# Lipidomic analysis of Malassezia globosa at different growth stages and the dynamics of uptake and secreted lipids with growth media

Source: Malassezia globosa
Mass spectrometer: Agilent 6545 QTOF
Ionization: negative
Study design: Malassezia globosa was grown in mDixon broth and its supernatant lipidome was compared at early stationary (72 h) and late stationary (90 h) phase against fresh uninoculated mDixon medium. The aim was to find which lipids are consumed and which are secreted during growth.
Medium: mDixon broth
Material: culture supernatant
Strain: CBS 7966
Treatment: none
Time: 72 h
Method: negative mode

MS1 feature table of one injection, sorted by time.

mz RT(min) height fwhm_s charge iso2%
414.273 6.27 1.4e3 4 - -
457.279 6.27 1.3e3 3 1 -
177.017 6.27 1.1e3 11 - -
607.513 6.27 1.0e3 3 - -
429.266 6.27 1.3e3 6 - -
983.992 6.29 1.2e3 3 - -
130.000 6.30 1.7e3 5 - -
175.021 6.30 1.8e3 8 - -
955.974 6.30 1.3e3 4 - -
159.032 6.30 9.4e2 5 - -
175.003 6.31 2.1e3 12 - -
186.007 6.32 1.3e3 8 - -
112.007 6.33 1.2e3 3 - -
248.025 6.34 1.5e3 6 - -
247.025 6.35 2.3e3 3 - -
957.969 6.35 9.1e2 7 - -
149.004 6.37 9.8e2 2 - -
249.021 6.37 1.5e3 9 - -
201.023 6.38 1.5e3 3 - -
231.011 6.39 1.2e3 4 - -
176.020 6.40 9.3e2 3 - -
253.218 6.42 1.0e3 5 - -
293.179 6.43 1.9e3 5 - -
409.280 6.43 1.3e3 4 - -
132.924 6.43 1.2e3 2 - -
239.060 6.43 1.9e3 4 - -
139.007 6.43 1.2e3 3 - -
421.228 6.44 1.4e3 3 - -
223.029 6.44 1.3e3 4 - -
115.921 6.44 1.2e3 7 - -
265.149 6.44 1.0e3 4 - -
313.219 6.45 9.5e2 5 - -
417.323 6.45 1.3e3 4 - -
423.295 6.45 1.2e3 3 - -
297.154 6.45 1.1e3 4 - -
119.025 6.46 1.4e3 6 - -
395.264 6.46 1.1e3 4 - -
368.318 6.47 1.0e3 2 - -
143.901 6.49 1.2e3 2 - -
186.007 6.50 1.3e3 3 - -
156.014 6.50 1.2e3 10 - -
160.008 6.50 9.4e2 5 - -
168.836 6.51 2.0e3 6 - -
148.008 6.52 1.1e3 7 - -
354.303 6.52 1.5e3 3 1 -
246.027 6.53 1.5e3 8 - -
220.028 6.56 1.0e3 8 - -
300.264 6.56 1.0e3 2 - -
177.017 6.57 1.3e3 2 - -
161.005 6.57 1.1e3 10 - -
247.026 6.59 1.2e3 10 - -
129.021 6.60 1.8e3 3 - -
113.003 6.60 1.7e3 6 - -
368.318 6.61 1.4e3 3 1 -
190.019 6.62 9.5e2 11 - -
218.032 6.63 1.9e3 4 - -
173.010 6.65 9.4e2 10 - -
439.251 6.67 9.9e2 2 - -
482.262 6.67 9.3e2 4 - -
220.028 6.68 1.3e3 3 - -
190.019 6.69 1.0e3 2 - -
107.025 6.71 1.5e3 2 - -
206.016 6.71 9.7e2 5 - -
116.026 6.72 1.6e3 5 - -
231.012 6.72 9.1e2 17 - -
232.013 6.73 1.8e3 10 - -
174.025 6.73 1.4e3 5 - -
172.830 6.73 2.3e3 7 - -
249.021 6.73 1.9e3 3 - -
169.834 6.73 1.3e3 2 - -
161.005 6.74 9.3e2 3 - -
160.009 6.75 1.1e3 7 - -
174.828 6.75 1.1e3 8 - -
159.024 6.76 9.5e2 4 - -
219.029 6.77 1.9e3 7 - -
284.269 6.78 9.0e2 7 - -
148.007 6.78 9.0e2 5 - -
146.012 6.82 1.3e3 6 - -
233.030 6.83 9.6e2 13 - -
231.012 6.86 9.5e2 13 - -
394.334 6.87 9.7e2 4 - -
262.038 6.87 9.5e2 8 - -
104.997 6.87 1.1e3 8 - -
781.562 6.89 1.2e3 3 - -
128.998 6.92 9.7e2 10 - -
139.007 6.93 1.2e3 3 - -
249.021 6.93 1.8e3 7 - -
230.014 6.93 1.1e3 8 - -
175.021 6.94 1.7e3 11 - -
129.021 6.97 2.0e3 2 - -
132.923 6.97 1.0e3 3 - -
186.007 6.98 1.6e3 12 - -
531.318 6.98 9.0e2 25 - -
486.314 6.99 1.9e3 28 - -
218.032 6.99 1.3e3 7 - -
190.019 7.01 1.7e3 3 - -
221.025 7.02 9.1e2 25 - -
244.029 7.02 8.9e2 6 - -
305.250 7.03 1.3e3 4 - -
250.024 7.06 9.5e2 4 - -
136.863 7.07 1.6e3 11 - -
247.024 7.07 1.4e3 4 - -
112.007 7.07 1.1e3 14 - -
149.004 7.08 1.4e3 2 - -
245.029 7.08 9.5e2 8 - -
143.901 7.09 1.6e3 2 - -
161.004 7.09 9.0e2 6 - -
119.025 7.11 9.1e2 5 - -
284.269 7.12 9.9e2 6 - -
231.014 7.12 1.0e3 7 - -
248.025 7.13 1.9e3 10 - -
132.014 7.13 1.3e3 3 - -
148.007 7.13 9.1e2 6 - -
107.025 7.14 9.6e2 5 - -
234.027 7.15 1.2e3 3 - -
249.021 7.16 1.9e3 10 - -
173.011 7.16 9.1e2 5 - -
147.009 7.17 2.0e3 5 - -
156.015 7.17 1.3e3 7 - -
128.001 7.17 9.8e2 8 - -
159.022 7.17 9.2e2 10 - -
201.022 7.20 1.6e3 7 - -
232.013 7.21 1.7e3 6 - -
187.003 7.21 2.3e3 17 - -
443.351 7.21 9.0e2 11 - -
233.009 7.22 2.3e3 18 - -
563.397 7.22 9.3e2 3 - -
231.011 7.24 1.1e3 4 - -
217.035 7.24 9.6e2 15 - -
247.025 7.25 1.4e3 11 - -
471.382 7.25 9.7e2 14 - -
174.007 7.27 2.3e3 5 - -
514.326 7.28 1.3e3 3 - -
104.998 7.29 1.3e3 4 - -
443.246 7.30 1.2e3 7 - -
442.249 7.30 9.5e2 3 - -
382.334 7.31 1.7e3 3 - -
674.502 7.32 1.4e3 3 1 -
395.263 7.32 1.7e3 3 1 -
561.130 7.32 9.6e2 3 - -
239.060 7.33 2.3e3 6 - -
413.257 7.33 1.4e3 3 - -
139.007 7.33 1.3e3 7 - -
418.325 7.33 1.2e3 4 - -
416.326 7.33 1.1e3 5 - -
389.254 7.33 1.0e3 4 - -
473.284 7.33 1.0e3 4 - -
381.231 7.33 1.0e3 3 - -
253.218 7.33 9.7e2 4 - -
275.170 7.33 9.6e2 2 - -
323.221 7.33 2.2e3 2 - -
387.238 7.33 2.2e3 3 - -
421.228 7.33 2.2e3 3 - -
297.154 7.33 1.8e3 3 - -
337.207 7.33 1.8e3 3 - -
256.268 7.33 1.3e3 4 - -
321.211 7.33 1.3e3 2 - -
313.218 7.33 1.1e3 4 - -
431.245 7.33 1.0e3 5 - -
309.174 7.33 1.0e3 4 - -
221.155 7.33 9.9e2 3 - -
239.095 7.33 9.3e2 3 - -
265.148 7.34 2.1e3 3 - -
313.079 7.34 1.8e3 4 - -
451.327 7.34 1.8e3 3 - -
451.293 7.34 1.7e3 4 1 30
386.241 7.34 1.6e3 2 - -
489.279 7.34 1.3e3 4 - -
625.486 7.34 1.3e3 2 - -
481.335 7.34 1.1e3 4 - -
373.241 7.34 1.1e3 2 - -
104.021 7.34 9.1e2 5 - -
457.300 7.34 1.6e3 4 - -
597.477 7.34 1.5e3 2 - -
410.283 7.34 9.9e2 4 - -
301.239 7.34 9.5e2 4 - -
109.041 7.35 1.6e3 3 - -
299.027 7.35 1.2e3 4 - -
410.329 7.35 8.9e2 4 - -
281.249 7.35 2.1e3 4 1 -
165.041 7.36 1.4e3 5 - -
459.259 7.37 1.6e3 6 - -
458.261 7.37 1.7e3 6 - -
461.330 7.37 1.0e3 5 - -
115.921 7.38 1.5e3 7 - -
431.248 7.38 9.4e2 3 - -
187.004 7.40 1.9e3 9 - -
129.021 7.40 1.9e3 1 - -
248.025 7.40 1.7e3 8 - -
156.014 7.40 1.1e3 6 - -
174.025 7.41 1.9e3 3 - -
531.317 7.41 1.1e3 5 - -
132.013 7.42 1.2e3 7 - -
234.027 7.42 1.1e3 5 - -
103.002 7.42 1.7e3 2 - -
206.015 7.43 9.1e2 9 - -
232.013 7.44 1.7e3 7 - -
516.324 7.44 9.0e2 2 - -
486.313 7.44 2.0e3 10 - -
247.062 7.44 9.7e2 4 - -
221.024 7.45 1.2e3 2 - -
160.007 7.45 9.7e2 5 - -
514.325 7.45 1.5e3 10 - -
233.009 7.47 2.1e3 7 - -
113.003 7.47 1.5e3 5 - -
231.011 7.47 1.4e3 4 - -
146.012 7.47 1.2e3 9 - -
489.317 7.47 9.8e2 7 - -
249.021 7.47 1.8e3 10 - -
170.833 7.48 2.1e3 5 - -
203.035 7.48 9.4e2 4 - -
700.517 7.48 1.7e3 3 1 -
488.313 7.48 1.5e3 9 - -
246.065 7.48 1.1e3 3 - -
262.039 7.48 9.6e2 3 - -
982.990 7.49 2.2e3 8 1 -
201.023 7.50 2.0e3 5 - -
175.021 7.50 1.4e3 6 - -
136.863 7.50 1.1e3 10 - -
116.928 7.50 9.3e2 5 - -
186.007 7.50 1.6e3 8 - -
132.924 7.51 1.5e3 5 - -
115.921 7.51 1.5e3 7 - -
468.265 7.52 1.2e3 7 - -
483.278 7.52 1.0e3 4 - -
327.292 7.53 1.3e3 3 - -
440.270 7.54 2.0e3 5 - -
105.017 7.54 1.6e3 13 - -
415.324 7.54 1.4e3 3 - -
337.207 7.54 1.1e3 3 - -
563.507 7.54 2.1e3 2 1 -
745.613 7.54 2.0e3 4 1 -
423.295 7.54 1.2e3 2 - -
410.328 7.54 1.0e3 3 - -
635.150 7.54 9.3e2 3 1 64
413.254 7.55 1.4e3 4 - -
116.025 7.55 1.3e3 2 - -
282.285 7.55 1.1e3 2 - -
265.149 7.55 9.8e2 6 - -
481.333 7.55 9.0e2 2 - -
485.274 7.55 1.6e3 6 1 -
437.311 7.55 1.5e3 3 - -
439.273 7.55 1.1e3 4 - -
681.156 7.56 1.1e3 3 - -
349.237 7.56 1.0e3 3 - -
484.277 7.57 1.6e3 5 - -
457.263 7.57 1.5e3 2 - -
750.533 7.57 1.0e3 2 - -
469.262 7.58 1.7e3 2 - -
231.012 7.60 1.3e3 3 - -
174.024 7.60 1.7e3 3 - -
174.828 7.60 9.5e2 2 - -
221.024 7.62 1.2e3 4 - -
149.004 7.62 1.1e3 3 - -
247.025 7.64 1.6e3 6 - -
235.023 7.64 1.4e3 5 - -
159.021 7.64 1.0e3 2 - -
177.016 7.64 1.0e3 4 - -
136.863 7.65 1.8e3 5 - -
128.999 7.65 9.3e2 9 - -
234.026 7.67 1.2e3 7 - -
189.022 7.71 8.9e2 21 - -
247.025 7.72 1.4e3 11 - -
170.833 7.73 2.2e3 18 - -
147.009 7.76 1.8e3 3 - -
218.015 7.78 8.9e2 10 - -
143.901 7.79 1.4e3 3 - -
116.026 7.79 1.1e3 4 - -
156.014 7.79 1.1e3 5 - -
262.040 7.80 1.1e3 3 - -
531.319 7.81 9.9e2 9 - -
805.985 7.81 9.1e2 4 - -
186.007 7.85 1.8e3 6 - -
245.030 7.85 1.0e3 2 - -
191.016 7.85 1.6e3 2 - -
762.603 7.85 1.2e3 3 - -
172.830 7.86 2.1e3 12 - -
230.015 7.86 1.1e3 2 - -
813.600 7.87 1.0e3 7 - -
168.836 7.90 1.4e3 2 - -
190.019 7.90 1.3e3 4 - -
805.986 7.92 1.0e3 2 - -
725.644 7.93 1.4e3 22 - -
605.407 7.93 1.1e3 4 - -
206.015 7.93 1.0e3 7 - -
709.151 7.95 1.1e3 12 - -
123.902 7.95 1.8e3 8 - -
132.923 7.95 1.2e3 5 - -
132.013 7.98 1.9e3 3 - -
115.921 7.99 1.8e3 3 - -
207.010 7.99 1.0e3 6 - -
119.025 8.00 1.3e3 3 - -
747.618 8.00 1.1e3 4 - -
231.011 8.00 9.9e2 5 - -
103.002 8.00 1.6e3 6 - -
187.004 8.01 2.3e3 11 - -
765.568 8.05 1.3e3 3 1 -
233.009 8.06 2.1e3 34 - -
217.035 8.09 1.1e3 4 - -
175.021 8.09 1.6e3 17 - -
176.020 8.09 1.1e3 4 - -
177.017 8.09 1.0e3 11 - -
142.925 8.10 9.2e2 2 - -
146.012 8.11 1.9e3 3 - -
219.028 8.12 1.5e3 16 - -
247.025 8.13 1.3e3 12 - -
102.005 8.16 9.1e2 7 - -
263.036 8.18 9.7e2 5 - -
281.249 8.18 9.0e2 7 - -
219.009 8.19 9.4e2 4 - -
247.024 8.21 1.8e3 8 - -
220.027 8.23 9.8e2 4 - -
133.010 8.23 2.2e3 6 - -
174.828 8.24 1.2e3 4 - -
182.989 8.26 1.9e3 4 - -
218.929 8.27 1.3e3 5 - -
161.005 8.28 1.1e3 4 - -
770.521 8.29 1.0e3 4 1 -
125.900 8.30 1.7e3 2 - -
203.034 8.31 1.2e3 3 - -
489.316 8.32 9.1e2 5 - -
146.012 8.32 1.3e3 8 - -
443.351 8.32 9.2e2 2 - -
159.022 8.33 8.9e2 2 - -
160.008 8.34 1.1e3 2 - -
206.014 8.34 9.7e2 5 - -
169.834 8.35 1.0e3 3 - -
983.992 8.35 9.7e2 18 - -
112.007 8.36 1.2e3 5 - -
128.001 8.37 1.2e3 3 - -
234.027 8.37 1.1e3 9 - -
173.010 8.38 1.1e3 5 - -
246.027 8.39 1.5e3 10 - -
201.023 8.40 1.8e3 16 - -
104.997 8.40 1.5e3 1 - -
159.023 8.40 9.3e2 11 - -
156.014 8.41 1.2e3 2 - -
193.012 8.41 9.1e2 4 - -
113.003 8.43 1.8e3 4 - -
796.537 8.46 9.7e2 5 - -
119.025 8.46 9.7e2 2 - -
955.971 8.48 1.5e3 20 - -
160.009 8.49 1.0e3 7 - -
234.027 8.52 1.2e3 13 - -
174.829 8.56 1.5e3 2 - -
128.999 8.56 1.2e3 6 - -
159.022 8.56 9.6e2 3 - -
249.021 8.57 1.9e3 11 - -
104.997 8.57 1.3e3 3 - -
248.025 8.58 2.0e3 5 - -
156.014 8.59 1.1e3 4 - -
232.013 8.61 1.7e3 4 - -
207.010 8.61 1.1e3 12 - -
128.002 8.62 9.6e2 3 - -
969.007 8.64 8.9e2 10 - -
177.016 8.65 1.4e3 2 - -
156.013 8.65 9.3e2 3 - -
659.510 8.66 1.0e3 4 1 -
219.049 8.67 9.3e2 4 - -
444.284 8.67 8.9e2 4 - -
105.017 8.67 1.5e3 6 - -
471.277 8.67 1.4e3 8 - -
223.028 8.67 1.0e3 5 - -
139.007 8.67 9.9e2 5 - -
479.358 8.68 1.5e3 3 - -
165.041 8.69 2.2e3 3 - -
459.327 8.69 2.0e3 4 1 41
486.292 8.69 1.7e3 5 - -
415.270 8.69 1.7e3 4 - -
459.276 8.69 1.7e3 4 - -
442.285 8.69 1.6e3 4 - -
239.060 8.69 1.1e3 3 - -
417.324 8.70 1.7e3 4 - -
470.280 8.70 1.3e3 5 - -
313.079 8.70 1.1e3 3 - -
340.203 8.70 1.0e3 3 - -
489.322 8.71 9.5e2 4 - -
176.020 8.71 1.0e3 5 - -
485.296 8.71 9.3e2 4 - -
206.014 8.72 9.3e2 5 - -
230.014 8.73 9.0e2 8 - -
116.025 8.74 1.4e3 1 - -
119.026 8.74 1.1e3 7 - -
186.007 8.75 1.8e3 7 - -
191.016 8.76 1.5e3 4 - -
245.029 8.76 9.1e2 6 - -
233.009 8.77 2.0e3 7 - -
232.013 8.78 1.6e3 9 - -
246.027 8.80 1.6e3 8 - -
734.539 8.80 1.2e3 5 - -
156.014 8.80 1.2e3 6 - -
174.007 8.81 2.3e3 8 - -
132.013 8.81 1.5e3 2 - -
128.998 8.81 1.3e3 7 - -
231.014 8.81 1.2e3 5 - -
187.004 8.83 2.1e3 7 - -
686.534 8.83 1.1e3 3 - -
131.025 8.83 9.0e2 10 - -
309.281 8.85 1.5e3 5 - -
132.923 8.85 1.2e3 9 - -
